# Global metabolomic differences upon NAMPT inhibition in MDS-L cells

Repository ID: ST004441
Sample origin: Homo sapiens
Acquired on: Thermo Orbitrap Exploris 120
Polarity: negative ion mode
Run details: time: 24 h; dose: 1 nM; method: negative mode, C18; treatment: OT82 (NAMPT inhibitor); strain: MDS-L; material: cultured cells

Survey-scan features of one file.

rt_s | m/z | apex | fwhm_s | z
127 | 740.524 | 1.1e5 | 3 | -
127 | 581.371 | 7.5e4 | 5 | -
127 | 397.226 | 7.4e4 | 2 | -
127 | 822.529 | 6.5e4 | 9 | -
127 | 431.177 | 6.1e4 | 4 | -
127 | 289.129 | 4.9e4 | 4 | -
127 | 392.292 | 4.5e4 | 2 | -
127 | 263.060 | 2.7e5 | 1 | -
127 | 436.283 | 1.9e5 | 3 | -
127 | 750.545 | 1.3e5 | 9 | -
127 | 377.200 | 1.2e5 | 1 | -
127 | 131.035 | 6.1e4 | 4 | -
127 | 844.563 | 5.0e4 | 3 | -
127 | 714.508 | 2.5e5 | 18 | -
127 | 287.186 | 2.3e5 | 1 | -
127 | 837.542 | 1.8e5 | 10 | -
127 | 688.492 | 1.1e5 | 12 | -
127 | 180.067 | 1.0e5 | 3 | -
127 | 136.991 | 9.2e4 | 1 | -
127 | 489.213 | 9.0e4 | 5 | -
127 | 315.197 | 8.4e4 | 1 | -
127 | 816.532 | 6.9e4 | 5 | -
127 | 794.533 | 6.3e4 | 8 | -
127 | 367.358 | 5.1e4 | 2 | -
128 | 203.108 | 1.8e5 | 3 | -
128 | 195.139 | 1.3e5 | 2 | -
128 | 136.863 | 1.1e5 | 4 | -
128 | 497.168 | 8.5e4 | 13 | -
128 | 910.554 | 8.5e4 | 6 | -
128 | 764.523 | 6.0e4 | 17 | -
128 | 241.145 | 5.9e4 | 4 | -
128 | 422.266 | 5.2e4 | 3 | -
128 | 301.202 | 4.7e4 | 6 | -
128 | 115.051 | 4.2e4 | 1 | -
128 | 325.166 | 4.0e4 | 2 | -
128 | 223.134 | 1.5e5 | 2 | -
128 | 341.233 | 9.1e4 | 4 | -
128 | 255.160 | 6.2e4 | 5 | -
128 | 66.010 | 1.0e5 | 6 | -
128 | 513.019 | 7.5e4 | 2 | -
128 | 843.594 | 5.7e4 | 3 | -
128 | 214.833 | 4.7e4 | 2 | -
128 | 227.165 | 3.7e5 | 3 | 1
128 | 592.866 | 6.9e4 | 4 | -
128 | 331.140 | 6.3e4 | 5 | -
128 | 531.248 | 5.6e4 | 5 | -
128 | 134.047 | 4.0e4 | 2 | -
129 | 448.175 | 1.7e5 | 2 | -
129 | 219.103 | 1.7e5 | 1 | -
129 | 393.374 | 6.3e4 | 3 | -
129 | 227.093 | 5.9e4 | 9 | -
129 | 359.244 | 5.7e4 | 4 | -
129 | 853.615 | 5.6e4 | 11 | -
129 | 103.957 | 4.1e4 | 2 | -
129 | 267.160 | 4.1e4 | 3 | -
129 | 391.289 | 2.4e5 | 11 | 1
129 | 249.150 | 2.2e5 | 2 | -
129 | 297.207 | 1.1e5 | 3 | -
129 | 475.197 | 1.0e5 | 4 | -
129 | 227.202 | 9.8e4 | 14 | -
129 | 187.061 | 9.1e4 | 4 | -
129 | 359.171 | 5.5e4 | 1 | -
129 | 163.040 | 4.9e4 | 1 | -
129 | 145.051 | 4.5e4 | 2 | -
129 | 491.227 | 4.3e4 | 2 | -
129 | 285.207 | 3.6e5 | 2 | 1
129 | 443.196 | 2.9e5 | 8 | -
129 | 413.166 | 1.9e5 | 8 | -
129 | 295.228 | 6.3e4 | 5 | -
130 | 366.164 | 3.4e5 | 9 | -
130 | 417.268 | 2.7e5 | 8 | -
130 | 339.236 | 2.5e5 | 11 | -
130 | 597.368 | 1.8e5 | 6 | 1
130 | 479.118 | 1.7e5 | 8 | -
130 | 408.269 | 1.7e5 | 10 | -
130 | 489.147 | 1.5e5 | 2 | -
130 | 371.244 | 1.4e5 | 2 | -
130 | 616.462 | 1.3e5 | 1 | -
130 | 256.236 | 1.0e5 | 18 | -
130 | 503.163 | 9.5e4 | 8 | -
130 | 438.253 | 9.2e4 | 14 | -
130 | 506.137 | 8.5e4 | 6 | -
130 | 427.201 | 8.2e4 | 5 | -
130 | 470.286 | 7.5e4 | 3 | -
130 | 452.295 | 7.3e4 | 4 | -
130 | 525.310 | 7.0e4 | 3 | -
130 | 405.286 | 6.6e4 | 3 | -
130 | 741.527 | 6.2e4 | 2 | -
130 | 611.329 | 6.0e4 | 4 | -
130 | 337.206 | 5.1e4 | 3 | -
130 | 130.087 | 4.7e4 | 3 | -
130 | 463.328 | 3.9e5 | 2 | 1
130 | 371.138 | 2.6e5 | 9 | -
130 | 407.283 | 2.1e5 | 8 | -
130 | 579.357 | 1.9e5 | 7 | -
130 | 435.278 | 1.5e5 | 8 | -
130 | 311.117 | 1.4e5 | 14 | -
130 | 521.397 | 1.3e5 | 3 | -
130 | 136.863 | 1.2e5 | 3 | -
130 | 378.301 | 7.8e4 | 6 | -
130 | 271.119 | 6.9e4 | 6 | -
130 | 934.454 | 6.6e4 | 6 | -
130 | 319.177 | 6.4e4 | 4 | -
130 | 241.181 | 4.0e5 | 4 | 1
130 | 357.247 | 2.8e5 | 13 | 1
130 | 909.550 | 1.9e5 | 6 | -
130 | 405.268 | 1.5e5 | 6 | -
130 | 225.111 | 1.3e5 | 2 | -
130 | 156.912 | 8.6e4 | 5 | -
130 | 128.960 | 6.9e4 | 6 | -
130 | 377.255 | 6.8e4 | 9 | -
130 | 440.998 | 4.6e4 | 2 | -
130 | 329.233 | 8.9e4 | 4 | -
130 | 481.115 | 7.9e4 | 7 | -
130 | 527.253 | 7.6e4 | 9 | -
130 | 199.098 | 6.1e4 | 5 | -
130 | 604.462 | 5.7e4 | 2 | -
130 | 129.019 | 5.7e4 | 3 | -
130 | 117.020 | 4.8e4 | 2 | -
130 | 441.252 | 3.6e4 | 2 | -
131 | 243.160 | 1.2e5 | 5 | -
131 | 498.262 | 8.9e4 | 2 | -
131 | 464.315 | 6.6e4 | 6 | -
131 | 253.181 | 1.4e5 | 4 | -
131 | 219.088 | 7.9e4 | 22 | -
131 | 350.237 | 5.3e4 | 1 | -
131 | 299.186 | 5.1e4 | 2 | -
131 | 194.082 | 3.5e5 | 2 | -
131 | 277.181 | 1.9e5 | 2 | -
131 | 169.123 | 1.6e5 | 5 | -
131 | 217.123 | 6.7e4 | 2 | -
131 | 297.171 | 5.2e4 | 2 | -
131 | 345.283 | 5.1e4 | 3 | -
131 | 213.077 | 5.7e4 | 4 | -
131 | 227.129 | 5.4e4 | 4 | -
131 | 128.035 | 5.1e4 | 2 | -
132 | 403.325 | 3.6e5 | 12 | 1
132 | 403.252 | 2.3e5 | 13 | 1
132 | 421.263 | 2.1e5 | 12 | -
132 | 580.339 | 9.5e4 | 4 | -
132 | 367.168 | 8.6e4 | 8 | -
132 | 387.275 | 7.4e4 | 5 | -
132 | 521.259 | 7.4e4 | 4 | -
132 | 523.216 | 6.9e4 | 4 | -
132 | 472.258 | 6.3e4 | 1 | -
132 | 253.217 | 6.3e4 | 4 | -
132 | 431.177 | 6.2e4 | 3 | -
132 | 545.263 | 5.8e4 | 3 | -
132 | 287.994 | 5.6e4 | 1 | -
132 | 409.262 | 4.5e4 | 5 | -
132 | 353.216 | 4.4e4 | 2 | -
132 | 451.291 | 2.8e5 | 7 | -
132 | 412.171 | 2.4e5 | 8 | -
132 | 378.294 | 2.3e5 | 9 | -
132 | 509.261 | 1.7e5 | 6 | 1
132 | 343.267 | 1.7e5 | 10 | -
132 | 405.304 | 1.4e5 | 8 | -
132 | 580.361 | 1.0e5 | 8 | -
132 | 253.145 | 9.0e4 | 2 | -
132 | 212.835 | 8.3e4 | 5 | -
132 | 481.302 | 8.1e4 | 5 | -
132 | 309.207 | 7.0e4 | 13 | -
132 | 587.239 | 5.3e4 | 6 | -
132 | 113.061 | 5.0e4 | 2 | -
132 | 421.156 | 4.2e4 | 2 | -
132 | 413.197 | 3.1e5 | 2 | 1
132 | 418.344 | 1.3e5 | 5 | -
132 | 281.249 | 1.1e5 | 11 | -
132 | 521.219 | 8.1e4 | 14 | -
132 | 363.185 | 7.6e4 | 7 | -
132 | 450.271 | 6.7e4 | 3 | -
132 | 214.833 | 6.1e4 | 3 | -
132 | 237.150 | 5.5e4 | 2 | -
132 | 275.150 | 4.4e4 | 2 | -
133 | 476.876 | 1.9e5 | 2 | -
133 | 354.203 | 1.4e5 | 8 | -
133 | 455.276 | 8.8e4 | 11 | -
133 | 241.217 | 8.8e4 | 11 | -
133 | 513.238 | 7.9e4 | 5 | -
133 | 430.871 | 3.8e5 | 2 | -
133 | 474.879 | 3.1e5 | 1 | -
133 | 311.223 | 3.0e5 | 2 | 1
133 | 426.877 | 2.8e5 | 1 | -
133 | 318.905 | 1.7e5 | 2 | -
133 | 432.868 | 1.3e5 | 2 | -
133 | 488.895 | 1.3e5 | 1 | -
133 | 122.025 | 6.2e4 | 2 | -
133 | 617.482 | 6.0e4 | 7 | -
133 | 306.197 | 4.0e5 | 9 | 1
133 | 269.212 | 2.9e5 | 2 | -
133 | 316.908 | 1.8e5 | 1 | -
133 | 464.850 | 1.4e5 | 2 | -
133 | 381.195 | 1.4e5 | 8 | -
133 | 94.925 | 1.1e5 | 7 | -
133 | 466.847 | 8.1e4 | 1 | -
133 | 653.358 | 6.0e4 | 6 | -
133 | 225.150 | 3.8e5 | 2 | -
133 | 351.230 | 2.5e5 | 1 | -
133 | 450.297 | 1.2e5 | 7 | -
133 | 155.866 | 1.1e5 | 4 | -
133 | 421.299 | 1.1e5 | 10 | -
133 | 165.041 | 1.0e5 | 8 | -
133 | 273.134 | 8.6e4 | 21 | -
133 | 385.260 | 7.7e4 | 2 | -
133 | 433.167 | 7.4e4 | 2 | -
134 | 91.022 | 3.8e5 | 1 | -
134 | 731.568 | 3.7e5 | 2 | -
134 | 293.153 | 3.3e5 | 1 | -
134 | 315.135 | 3.1e5 | 2 | -
134 | 623.347 | 2.8e5 | 2 | 1
134 | 145.051 | 2.8e5 | 1 | -
134 | 132.900 | 2.5e5 | 11 | -
134 | 137.892 | 2.3e5 | 4 | -
134 | 419.283 | 2.2e5 | 2 | -
134 | 412.172 | 2.0e5 | 3 | -
134 | 299.223 | 1.4e5 | 3 | -
134 | 155.874 | 1.3e5 | 10 | -
134 | 447.172 | 1.3e5 | 11 | -
134 | 611.402 | 1.1e5 | 6 | -
134 | 429.244 | 1.1e5 | 9 | -
134 | 301.129 | 9.1e4 | 8 | -
134 | 342.153 | 9.0e4 | 2 | -
134 | 601.451 | 8.2e4 | 1 | -
134 | 299.099 | 6.7e4 | 2 | -
134 | 687.578 | 6.5e4 | 5 | -
134 | 199.134 | 6.0e4 | 4 | -
134 | 641.358 | 2.6e5 | 2 | 1
134 | 537.341 | 2.4e5 | 1 | -
134 | 841.502 | 2.0e5 | 2 | 1
134 | 317.132 | 1.7e5 | 1 | -
134 | 284.268 | 1.4e5 | 4 | -
134 | 513.434 | 9.6e4 | 2 | -
134 | 531.248 | 8.2e4 | 1 | -
134 | 287.114 | 7.2e4 | 7 | -
134 | 392.291 | 7.1e4 | 4 | -
134 | 138.890 | 6.6e4 | 6 | -
134 | 134.047 | 6.4e4 | 5 | -
134 | 742.539 | 5.8e4 | 4 | -
134 | 405.286 | 5.0e4 | 3 | -
134 | 297.047 | 4.0e5 | 1 | -
134 | 349.055 | 1.8e5 | 2 | -
134 | 153.869 | 1.6e5 | 7 | -
134 | 469.292 | 1.3e5 | 16 | -
134 | 910.553 | 1.2e5 | 3 | -
134 | 397.093 | 1.2e5 | 2 | -
134 | 592.364 | 1.1e5 | 5 | -
134 | 489.344 | 7.7e4 | 2 | -
134 | 910.454 | 6.3e4 | 3 | -
134 | 332.244 | 5.5e4 | 1 | -
134 | 348.203 | 2.4e5 | 6 | -
134 | 399.252 | 1.1e5 | 15 | -
134 | 715.511 | 9.2e4 | 6 | -
134 | 813.539 | 7.9e4 | 5 | -
134 | 160.937 | 7.3e4 | 2 | -
134 | 354.167 | 6.6e4 | 2 | -
134 | 68.002 | 6.0e4 | 4 | -
134 | 99.045 | 5.7e4 | 7 | -
135 | 867.518 | 2.8e5 | 4 | -
135 | 861.550 | 2.2e5 | 6 | 1
135 | 411.234 | 2.1e5 | 14 | -
135 | 586.992 | 1.5e5 | 1 | -
135 | 864.570 | 1.5e5 | 2 | -
135 | 732.571 | 1.4e5 | 2 | -
135 | 911.565 | 1.4e5 | 6 | 1
135 | 699.477 | 1.3e5 | 9 | 2
135 | 611.037 | 1.3e5 | 2 | -
135 | 791.487 | 1.1e5 | 2 | -
135 | 597.022 | 9.1e4 | 2 | -
135 | 381.260 | 8.8e4 | 12 | -
135 | 934.454 | 8.5e4 | 6 | -
135 | 869.524 | 7.9e4 | 2 | -
135 | 914.584 | 7.1e4 | 2 | -
135 | 424.274 | 6.4e4 | 3 | -
135 | 161.936 | 5.0e4 | 5 | -
135 | 838.551 | 4.4e4 | 2 | -
135 | 125.899 | 2.9e5 | 17 | -
135 | 339.254 | 1.7e5 | 2 | -
135 | 361.278 | 1.3e5 | 9 | -
135 | 174.887 | 1.2e5 | 14 | -
135 | 859.534 | 1.2e5 | 4 | -
135 | 138.860 | 1.1e5 | 10 | -
135 | 176.884 | 5.7e4 | 5 | -
135 | 469.293 | 1.1e5 | 7 | -
135 | 413.231 | 1.1e5 | 7 | -
135 | 169.834 | 1.1e5 | 3 | -
135 | 388.155 | 9.2e4 | 2 | -
135 | 160.038 | 8.9e4 | 4 | -
135 | 477.344 | 2.6e5 | 2 | 1
135 | 449.150 | 1.3e5 | 1 | -
135 | 698.471 | 1.2e5 | 5 | -
135 | 889.573 | 1.2e5 | 4 | -
135 | 427.182 | 1.1e5 | 10 | -
135 | 685.965 | 9.1e4 | 2 | -
135 | 579.411 | 9.0e4 | 2 | -
135 | 239.165 | 5.3e4 | 3 | -
135 | 331.140 | 4.9e4 | 4 | -
136 | 868.522 | 1.9e5 | 3 | -
136 | 712.484 | 1.1e5 | 3 | -
136 | 403.138 | 1.1e5 | 13 | -
136 | 367.270 | 7.3e4 | 5 | -
136 | 136.863 | 3.2e5 | 3 | -
136 | 581.372 | 8.5e4 | 5 | -
136 | 470.287 | 7.2e4 | 5 | -
136 | 860.538 | 6.3e4 | 4 | -
136 | 471.264 | 2.2e5 | 21 | -
136 | 127.897 | 1.9e5 | 5 | -
136 | 114.936 | 1.7e5 | 17 | -
136 | 344.170 | 1.3e5 | 1 | -
136 | 381.232 | 9.1e4 | 6 | -
136 | 313.181 | 8.1e4 | 2 | -
136 | 234.976 | 8.0e4 | 4 | -
136 | 447.236 | 6.2e4 | 8 | -
137 | 397.254 | 2.8e5 | 13 | -
137 | 99.926 | 2.4e5 | 3 | -
137 | 455.267 | 1.6e5 | 5 | -
137 | 711.981 | 1.3e5 | 4 | -
137 | 241.072 | 1.1e5 | 5 | -
137 | 913.581 | 1.1e5 | 2 | -
137 | 569.329 | 1.1e5 | 2 | -
137 | 295.228 | 9.3e4 | 4 | -
137 | 383.280 | 8.7e4 | 3 | -
137 | 321.211 | 8.6e4 | 7 | -
137 | 590.339 | 8.3e4 | 7 | -
137 | 149.061 | 6.5e4 | 3 | -
137 | 326.188 | 3.2e5 | 18 | -
137 | 327.254 | 3.1e5 | 2 | -
137 | 817.502 | 1.5e5 | 2 | -
137 | 345.168 | 1.3e5 | 4 | -
137 | 294.183 | 9.6e4 | 12 | -
137 | 677.449 | 7.8e4 | 6 | 1
137 | 229.072 | 7.4e4 | 6 | -
137 | 158.976 | 5.9e4 | 2 | -
137 | 160.868 | 5.7e4 | 3 | -
137 | 255.124 | 4.0e4 | 2 | -
137 | 122.025 | 3.7e4 | 1 | -
137 | 379.244 | 1.2e5 | 12 | -
137 | 248.582 | 1.2e5 | 7 | -
137 | 135.945 | 6.9e4 | 9 | -
137 | 377.273 | 6.8e4 | 6 | -
137 | 277.051 | 6.1e4 | 1 | -
137 | 327.180 | 9.7e4 | 9 | -
137 | 725.996 | 7.6e4 | 2 | -
137 | 279.164 | 7.4e4 | 18 | -
137 | 741.527 | 6.4e4 | 6 | -
137 | 307.205 | 6.2e4 | 3 | -
137 | 283.228 | 5.5e4 | 4 | -
137 | 531.248 | 4.0e4 | 2 | -
138 | 342.173 | 2.4e5 | 9 | -
138 | 317.124 | 6.3e4 | 2 | -
138 | 203.056 | 4.7e4 | 3 | -
138 | 401.141 | 2.4e5 | 12 | -
138 | 563.248 | 1.3e5 | 8 | -
138 | 168.989 | 1.2e5 | 8 | -
138 | 594.376 | 1.1e5 | 5 | -
138 | 272.231 | 1.1e5 | 4 | -
138 | 603.179 | 8.4e4 | 6 | -
138 | 171.066 | 7.1e4 | 3 | -
138 | 204.973 | 7.1e4 | 4 | -
138 | 299.149 | 7.0e4 | 4 | -
138 | 724.487 | 6.6e4 | 2 | 2
138 | 330.292 | 6.1e4 | 7 | -
138 | 699.496 | 6.1e4 | 7 | -
138 | 671.297 | 5.6e4 | 2 | -
138 | 395.239 | 5.0e4 | 2 | -
138 | 495.318 | 4.3e4 | 2 | -
138 | 425.258 | 4.3e4 | 4 | -
138 | 217.854 | 3.9e5 | 13 | 1
138 | 214.859 | 2.4e5 | 13 | -
138 | 501.111 | 1.7e5 | 2 | -
138 | 711.479 | 1.3e5 | 10 | -
138 | 392.317 | 1.1e5 | 6 | -
138 | 341.196 | 1.0e5 | 12 | -
138 | 433.167 | 8.3e4 | 5 | -
138 | 145.051 | 8.3e4 | 2 | -
138 | 417.211 | 7.4e4 | 2 | -
138 | 503.209 | 6.3e4 | 4 | -
138 | 199.098 | 5.2e4 | 3 | -
138 | 157.872 | 5.2e4 | 2 | -
138 | 179.035 | 4.8e4 | 2 | -
138 | 468.234 | 4.6e4 | 2 | -
138 | 181.018 | 3.8e4 | 4 | -
138 | 95.025 | 3.1e4 | 3 | -
138 | 221.155 | 2.7e5 | 1 | -
138 | 596.334 | 1.2e5 | 1 | -
138 | 344.170 | 1.0e5 | 2 | -
138 | 71.014 | 7.2e4 | 4 | -
139 | 100.934 | 2.9e5 | 18 | -
139 | 409.262 | 8.3e4 | 11 | -
139 | 315.145 | 6.4e4 | 1 | -
139 | 311.981 | 4.9e4 | 3 | -
139 | 197.155 | 3.9e5 | 2 | 1
139 | 84.951 | 2.2e5 | 12 | -
139 | 613.033 | 1.7e5 | 1 | -
139 | 527.450 | 1.1e5 | 3 | -
139 | 270.216 | 1.1e5 | 3 | -
139 | 218.852 | 1.0e5 | 11 | -
139 | 107.015 | 7.8e4 | 1 | -
139 | 289.129 | 6.8e4 | 1 | -
139 | 368.266 | 4.3e5 | 15 | -
139 | 180.034 | 2.0e5 | 25 | -
